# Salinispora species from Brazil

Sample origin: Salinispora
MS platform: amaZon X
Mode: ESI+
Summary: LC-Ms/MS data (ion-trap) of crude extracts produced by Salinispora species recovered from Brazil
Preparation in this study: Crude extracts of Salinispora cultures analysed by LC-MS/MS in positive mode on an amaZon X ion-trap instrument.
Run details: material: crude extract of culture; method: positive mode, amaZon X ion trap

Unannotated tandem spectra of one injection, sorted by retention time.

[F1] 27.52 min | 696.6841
strong (>30%): 348.1752 660.2896
medium (5-30%): 297.0419 306.0637 313.1083 432.1738 450.1377 516.1679 520.1877 584.2432 602.2869 624.3093 632.3293 638.2556 642.3094 660.4455 661.2803 678.2998 679.3232
weak (<5%): 352.0937 370.0820 388.0461 496.1679 498.1231 566.3005 638.3982 643.3331 665.2449

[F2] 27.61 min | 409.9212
strong (>30%): 260.0660
medium (5-30%): 242.0608 350.1180 368.1310 392.1783
weak (<5%): 214.0076 229.9358 256.0301 261.1794 306.1721

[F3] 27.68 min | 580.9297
strong (>30%): 351.1809 373.0857 388.8046 399.1054 406.2425 413.6797 428.1831 444.0565 462.2293 522.1545 536.1761 544.2887 545.1552 562.2499 563.3109 571.1837
medium (5-30%): 323.1868 342.0294 396.3682 425.1460 448.2006 456.0242 466.0234 467.1688 489.0232 491.0862 527.2736 561.2135

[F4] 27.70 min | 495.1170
strong (>30%): 441.2403 459.2593 476.2259 477.2382
medium (5-30%): 251.1404 275.2281 277.1445 279.1266 293.1765 294.1392 303.2030 321.1326 341.1745 364.2366 380.2103 382.1530 398.2414 424.2189 432.2288 433.1860 435.3045 442.2357 450.2846 476.7122 477.4214 478.1841 482.8983 485.1451

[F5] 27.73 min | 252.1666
strong (>30%): 207.1626

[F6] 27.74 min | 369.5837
strong (>30%): 333.2149 351.2235
medium (5-30%): 209.0636 235.1223 334.1365 352.2199
weak (<5%): 203.0372 211.0886 213.0792 217.0161 223.0668 236.1399 247.1792 253.1426 255.1414 263.1168 305.1504

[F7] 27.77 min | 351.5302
strong (>30%): 333.1924
medium (5-30%): 277.1444 293.1986 334.2181
weak (<5%): 201.1793 209.0908 222.9612 227.0995 235.0552 253.1165 292.1241 309.2236 323.1794 329.3359

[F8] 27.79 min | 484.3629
strong (>30%): 466.1891
medium (5-30%): 230.0135 258.0565 260.0204 271.9984 298.0621 300.0626 301.0796 302.0428 380.2195 440.1673 442.1942 448.1974 467.1812
weak (<5%): 239.0576 242.0096 256.0544 302.1862 326.1289 366.1691 383.2197 398.2067 422.1045 424.1589 430.2280 443.1501 449.1682 467.3048

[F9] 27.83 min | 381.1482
strong (>30%): 225.0599 235.1012 331.1797 349.2119 363.2315
medium (5-30%): 211.0621 213.1646 220.9935 221.1418 223.1033 239.1725 249.1342 253.0921 265.1168 281.9926 295.2104 316.1486 321.1681 327.0858 332.1569 364.1559 371.2420
weak (<5%): 250.9916 252.1484 298.1794 309.0547 345.0860 362.2412

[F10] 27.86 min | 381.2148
strong (>30%): 225.0808 331.1775 349.1662
medium (5-30%): 203.1449 209.0882 209.9927 211.1477 215.1706 221.0826 223.1018 235.0907 239.1176 253.1313 255.1902 275.1503 279.0884 285.0547 289.1178 296.2420 304.1483 307.1647 309.2126 313.2110 317.1483 345.1473 363.2031 363.4341 364.1268

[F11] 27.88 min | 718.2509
strong (>30%): 488.1675 598.2910 616.2731 658.2325 682.2418 699.2596 700.3337
medium (5-30%): 414.1077 428.2449 442.9607 451.2421 489.1993 504.2194 511.1490 546.2367 554.2258 564.2909 604.3048 608.2684 617.2870 618.2120 636.7117 637.2951 657.2780 660.3161 664.4946 681.3145 701.3527

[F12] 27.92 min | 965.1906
strong (>30%): 607.1408 884.3102 946.4158 947.3849
medium (5-30%): 408.2698 443.2419 506.1841 511.2317 557.3046 575.2132 659.1442 675.1801 679.3356 707.2515 748.4003 774.2346 781.2382 799.4650 810.3377 827.7144 865.0880 911.3541 914.0364 921.5062 932.4231 933.5178 946.6226 946.8494

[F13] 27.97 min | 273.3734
strong (>30%): 244.1172

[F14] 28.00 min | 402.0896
strong (>30%): 273.1932 277.1265 331.1483 369.1624 371.1402 383.3708 384.1363
medium (5-30%): 253.2110 263.9908 264.9296 269.0476 271.0598 275.1477 288.0546 293.1486 294.9641 299.1618 304.0230 315.2680 319.1039 323.3357 337.1483 341.3357 350.0231 351.1787 356.0111 365.2425 385.9368

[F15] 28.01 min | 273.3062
strong (>30%): 255.1111 270.8959

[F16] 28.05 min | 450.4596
strong (>30%): 414.2648
medium (5-30%): 339.2291 357.3062 414.4456 415.2601 432.3096
weak (<5%): 396.2175

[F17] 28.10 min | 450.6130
strong (>30%): 414.2835 432.2736
medium (5-30%): 357.2796 415.2795 433.2668
weak (<5%): 339.2289 358.2093

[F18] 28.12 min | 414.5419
strong (>30%): 321.2171 339.2585
medium (5-30%): 203.0980 211.1201 213.0882 215.1482 225.1339 229.1112 243.1168 252.1403 281.0270 322.2672 340.2336 396.2578
weak (<5%): 212.0503 217.0870 239.1216 241.1544 265.1114 278.0919 290.2828 297.2467 304.1332 305.1815 318.1880 332.1484 368.2108 397.2107

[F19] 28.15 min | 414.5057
strong (>30%): 321.2562 339.2679
medium (5-30%): 203.1255 205.0957 215.1349 217.0851 225.1957 227.1481 229.0256 229.2138 239.0851 278.0966 304.1597 322.2424 340.2185 396.3162
weak (<5%): 201.1162 211.1034 213.1345 231.1331 257.1023 264.0732 266.1616 295.2279 318.1939 332.1539 333.3371 368.2772

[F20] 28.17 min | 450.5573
strong (>30%): 414.2686 432.2644
medium (5-30%): 339.2532 357.2529 415.3193 433.2520
weak (<5%): 414.4757 432.4165

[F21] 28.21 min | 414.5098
strong (>30%): 321.2534 339.2326
medium (5-30%): 203.1050 211.1439 212.0603 215.1308 226.1191 229.1313 231.2437 243.1601 257.0231 257.3085 278.1491 279.2901 283.0868 318.1665 320.2006 322.2389 340.2726 396.2435
weak (<5%): 225.1825 230.1356 271.1360 332.1893 368.4362 370.2734 396.4570 397.2108

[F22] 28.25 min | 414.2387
strong (>30%): 321.2045 339.2960
medium (5-30%): 203.0213 211.0894 215.0860 217.0493 224.0232 225.0937 227.1721 229.1246 231.1104 239.1309 240.2047 241.1491 243.1206 253.1796 257.2309 278.1077 282.2108 292.3063 304.0579 318.1172 322.2531 340.2948 354.2110 373.1171 396.1419 397.1354

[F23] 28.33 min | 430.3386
strong (>30%): 337.2413 355.2180 412.2671
medium (5-30%): 319.2279 338.2425 356.2023 366.3167 384.2089 413.2978
weak (<5%): 224.1260 227.0624 241.1402 255.1487 265.1169 355.3795 367.2950

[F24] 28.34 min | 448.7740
strong (>30%): 430.2902
medium (5-30%): 355.1987 412.2987 431.2839
weak (<5%): 337.2170 373.2498 413.2845

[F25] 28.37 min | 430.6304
strong (>30%): 337.2236 355.2612 412.2651
medium (5-30%): 227.1587 230.0858 319.2333 338.2305 356.3092 366.2865 395.3082 413.2674
weak (<5%): 241.1479 242.1790 248.9616 257.1484 285.1569 309.1934 313.2112 360.2104 367.1866 421.7728

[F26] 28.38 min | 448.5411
strong (>30%): 430.2751
medium (5-30%): 355.2673 412.2607 431.2952
weak (<5%): 337.2670 413.3125

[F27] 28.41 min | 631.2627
strong (>30%): 247.1167 287.0237 295.0232 364.2111 371.1790 374.0854 396.2109 403.1482 413.1183 425.3367 445.2110 464.1546 465.2052 504.1178 512.1482 525.2530 529.3986 556.0862 571.3591 578.1180 595.2773 600.9362 601.4921 603.7759 604.3384 613.3008
medium (5-30%): 306.1480 596.3364

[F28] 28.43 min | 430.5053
strong (>30%): 337.2520 355.2361 412.2364
medium (5-30%): 319.1824 338.2523 356.2393 366.2564 413.2299
weak (<5%): 220.0857 223.2131 224.1312 227.2134 249.0367 284.9726 289.2458 292.1840 294.2745 295.2477 317.2313 320.2457 332.2043 332.6801 345.1563 384.2783 385.2386 395.2565

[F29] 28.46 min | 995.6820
strong (>30%): 554.1264 704.2817
medium (5-30%): 400.0572 598.1880 612.2745 644.2690 672.2925 704.4309 705.3032 841.3521 903.3408 935.4097 963.3721
weak (<5%): 420.2935 466.0546 524.1554 532.2169 542.1581 555.1381 781.2511 785.2477 842.3104 843.5654 885.3450 945.4150 954.9357 962.4755 964.3770

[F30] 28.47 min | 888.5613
strong (>30%): 296.9605 394.0859 400.9302 417.0865 465.0548 473.9924 543.2749 577.2734 654.2114 666.7427 694.7753 698.2886 716.2126 721.1550 739.3373 751.3382 767.1489 768.1846 789.3063 823.7432 828.2499 852.5563 858.2758 869.8433 870.3260 871.3668 878.7741
medium (5-30%): 856.3358

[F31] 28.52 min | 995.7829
strong (>30%): 704.2968
medium (5-30%): 554.1426 555.1110 556.0929 598.1503 612.2556 644.2981 672.2954 705.2944 903.3041 935.3875 936.3468 963.3846 964.4166 977.3945
weak (<5%): 293.1050 389.2735 400.0014 403.0919 464.2242 599.1364 645.2161 675.4331 781.2741 841.3235 842.3683 904.3072 948.8824

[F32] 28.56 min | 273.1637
strong (>30%): 211.9613 226.0854 243.0859 269.7418
medium (5-30%): 254.0864

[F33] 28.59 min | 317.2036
strong (>30%): 257.2020 299.1632
medium (5-30%): 211.0979 222.9917 227.2109 229.0541 239.0619 259.1170 271.0325 281.2436 284.0860 290.0855
weak (<5%): 281.0162

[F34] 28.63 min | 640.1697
strong (>30%): 239.0357 621.2662 622.2360
medium (5-30%): 239.9798 285.1761 297.0309 298.1917 305.9877 326.0737 420.1815 512.1546 528.2354 529.3213 541.8103 593.1501 603.2710 604.2292 623.2517 631.2441
weak (<5%): 217.0301 411.0409 462.1797 463.2028 471.7115 553.2600 567.2061 622.5267 627.9702

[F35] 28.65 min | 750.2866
strong (>30%): 616.2888 618.2747 658.2986 672.2626 690.2573 691.2123 714.1915 717.2684 718.2221 731.3532 732.2744 733.3580
medium (5-30%): 331.1168 365.0263 371.0232 415.1578 477.0571 490.1925 521.1339 541.2109 590.1486 592.3521 663.2657 678.2257 713.3726 719.3323 735.0858 737.9656

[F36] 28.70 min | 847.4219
strong (>30%): 694.2670 730.3414 787.4246 788.3916 789.3803 803.2435 828.4866 829.3358 837.9854
medium (5-30%): 251.0949 297.0668 434.2880 445.1798 490.1808 533.2422 661.1506 667.2402 672.3678 716.3057 731.3361 770.4025 772.2739 785.3308 786.4431 794.0951 798.5868 808.3379 829.6344

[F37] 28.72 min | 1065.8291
strong (>30%): 911.3964 973.4004 1005.4054
medium (5-30%): 653.2583 763.2861 791.3995 793.2935 807.3353 835.3560 851.3981 893.3454 945.4060 947.3572 1005.5811 1007.3936 1009.4266 1033.3680
weak (<5%): 570.2111 639.2007 656.3629 670.6503 716.2921 734.3281 819.3643 919.4467 923.3622 973.5713 979.3647

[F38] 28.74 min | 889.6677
strong (>30%): 393.1366 430.0857 468.1489 521.2735 728.3704 827.3392 847.3818 871.3363 872.4996
medium (5-30%): 263.9292 291.9918 327.9921 386.9919 410.0546 466.1487 488.0863 551.3677 566.0865 662.2738 712.7427 746.1201 764.3068 799.1808 811.1544 829.2495 846.3516 853.3248 857.1680

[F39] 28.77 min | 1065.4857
strong (>30%): 911.3768 1005.4075
medium (5-30%): 657.2872 793.3113 807.3119 819.3567 821.3752 835.3107 851.3774 853.4028 893.3740 947.3730 973.4093 1007.4256 1033.3461
weak (<5%): 458.1544 625.2285 653.2799 675.3071 716.3899 753.4328 765.3043 791.2805 825.3268 863.3811 945.4735 1005.6783 1009.4146

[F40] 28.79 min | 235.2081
strong (>30%): 215.9297

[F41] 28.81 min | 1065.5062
strong (>30%): 911.4103 973.4030 1005.4174
medium (5-30%): 372.1253 653.2987 793.2825 819.3925 835.3417 851.3349 893.3061 923.4465 945.4357 1007.3429 1009.4343
weak (<5%): 416.1603 428.2174 458.2109 690.3191 716.3359 751.3665 764.2523 807.3057 853.3848 893.4786 979.3221 1005.6203 1021.3994 1033.3577

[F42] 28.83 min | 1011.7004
strong (>30%): 601.1482 619.1779 993.4557
medium (5-30%): 288.0652 338.1561 387.9919 430.0544 448.0613 583.1483 662.2648 706.3201 707.3510 723.1992 776.3992 779.3303 781.3287 791.2938 797.3484 809.3148 857.3656 889.3233 897.3056 911.4939 915.3610 933.3442 951.4153 975.3488 994.4025

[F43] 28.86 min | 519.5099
strong (>30%): 483.3978 501.3926
medium (5-30%): 483.5775 484.4027 502.3817
weak (<5%): 457.6796 501.5545

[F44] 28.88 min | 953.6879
strong (>30%): 689.3650 719.3124 739.3349 771.3353 775.3425 815.3612
medium (5-30%): 432.1392 432.3490 622.2424 627.2915 662.2685 687.2800 688.3074 704.3043 705.2493 717.2740 721.3267 743.3517 745.4268 777.3808 783.3715 818.3994 862.4170 877.8998 878.3556 909.7486 935.4608 941.3428

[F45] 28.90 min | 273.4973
strong (>30%): 217.0547
medium (5-30%): 200.0238 251.0524

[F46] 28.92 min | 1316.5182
strong (>30%): 662.2495
medium (5-30%): 488.1665 604.2363 660.3420 676.2722 678.2437
weak (<5%): 490.1169 546.2766 603.3693 644.2626 661.2074 664.3046 1099.3982

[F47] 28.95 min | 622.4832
strong (>30%): 586.2551 604.2592
medium (5-30%): 203.1446 273.0739 274.0315 275.0664 290.0414 295.1086 312.1620 315.2298 330.2816 394.1006 412.1430 440.1191 482.1892 496.1324 498.1523 500.1813 503.1915 521.2517 568.2849 587.2432 605.2927
weak (<5%): 291.0806 453.2277 464.1917 539.1742 603.3918

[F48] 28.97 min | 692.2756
strong (>30%): 392.0581 674.2820
medium (5-30%): 329.0770 384.1447 482.3303 506.2648 518.1291 526.2965 566.7738 571.4263 574.1660 576.1637 606.1385 614.2843 631.2021 634.2667 647.2606 648.3307 649.2637 656.2071 659.2615 660.2892 662.1893 669.2341 673.2950 675.5753 682.8319 685.2689

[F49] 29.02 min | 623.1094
strong (>30%): 586.2743 587.2473 604.2827
medium (5-30%): 272.0394 272.9914 275.0500 290.0528 344.0672 356.0767 368.0657 394.1268 395.1432 412.1548 440.1228 480.1814 482.2159 496.1632 497.1622 498.1832 499.2142 500.1714 504.2412 521.2305 568.2426 569.2211 605.2512
weak (<5%): 366.1176 522.2444

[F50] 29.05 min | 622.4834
strong (>30%): 586.2357 604.2494
medium (5-30%): 257.0316 272.0493 273.0771 274.0778 275.0390 290.0490 330.1760 344.0538 366.1431 394.1204 412.1241 440.1530 478.1510 480.1547 482.1343 496.1035 498.1598 500.1996 503.1707 521.1984 539.2297 568.2455 569.2689 586.3794 587.2551 605.2674

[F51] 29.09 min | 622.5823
strong (>30%): 586.2562 604.2405
medium (5-30%): 273.0585 290.0366 330.2225 394.1232 395.1129 412.1507 440.1333 480.2673 482.1580 496.1721 498.2235 500.1783 503.2003 521.1527 568.2281 587.2323 605.2695 616.6487
weak (<5%): 274.0538 331.2284 356.1222 384.0612 407.1244 524.2515 542.2286 546.2452
